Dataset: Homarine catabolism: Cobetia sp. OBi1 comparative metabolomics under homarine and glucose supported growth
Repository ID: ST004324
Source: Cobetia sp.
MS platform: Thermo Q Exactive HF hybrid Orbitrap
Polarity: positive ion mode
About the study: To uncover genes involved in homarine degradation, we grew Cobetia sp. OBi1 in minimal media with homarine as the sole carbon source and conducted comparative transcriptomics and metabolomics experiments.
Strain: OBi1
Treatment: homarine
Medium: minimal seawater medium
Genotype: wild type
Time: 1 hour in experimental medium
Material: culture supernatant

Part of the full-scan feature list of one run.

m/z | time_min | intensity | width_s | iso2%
365.317 | 4.29 | 2.5e4 | 7 | -
312.195 | 4.31 | 1.1e5 | 37 | -
166.050 | 4.31 | 4.8e4 | 22 | -
708.512 | 4.31 | 4.2e4 | 16 | -
182.103 | 4.31 | 4.2e4 | 29 | -
473.265 | 4.31 | 4.0e4 | 18 | -
285.168 | 4.32 | 1.7e5 | 55 | -
136.051 | 4.32 | 8.6e4 | 19 | -
354.052 | 4.32 | 8.5e4 | 19 | -
300.159 | 4.32 | 6.1e4 | 36 | -
256.166 | 4.32 | 3.9e4 | 27 | -
371.093 | 4.32 | 3.9e4 | 66 | -
250.031 | 4.32 | 3.9e4 | 19 | -
493.328 | 4.32 | 3.4e4 | 17 | -
186.222 | 4.32 | 2.8e4 | 11 | -
278.066 | 4.32 | 2.8e4 | 32 | -
164.007 | 4.32 | 2.7e4 | 16 | -
95.019 | 4.32 | 2.6e4 | 11 | -
299.044 | 4.34 | 6.8e4 | 36 | -
249.103 | 4.34 | 6.8e4 | 46 | -
135.097 | 4.34 | 4.9e4 | 28 | -
124.076 | 4.34 | 3.5e4 | 26 | -
243.207 | 4.34 | 3.2e4 | 11 | -
145.097 | 4.34 | 3.1e4 | 12 | -
155.118 | 4.34 | 2.5e4 | 7 | -
143.054 | 4.35 | 4.2e4 | 13 | -
279.060 | 4.35 | 3.6e4 | 28 | -
230.093 | 4.35 | 3.3e4 | 18 | -
337.330 | 4.35 | 3.1e4 | 15 | -
151.087 | 4.35 | 3.0e4 | 25 | -
300.202 | 4.35 | 2.8e4 | 11 | -
209.154 | 4.35 | 2.2e4 | 12 | -
663.454 | 4.35 | 2.2e4 | 17 | -
313.997 | 4.37 | 3.6e4 | 18 | -
258.280 | 4.37 | 2.7e4 | 13 | -
275.117 | 4.37 | 2.6e4 | 10 | -
89.035 | 4.37 | 2.5e4 | 11 | -
153.091 | 4.37 | 2.2e4 | 8 | -
274.274 | 4.38 | 1.4e5 | 296 | -
383.400 | 4.38 | 1.1e5 | 32 | -
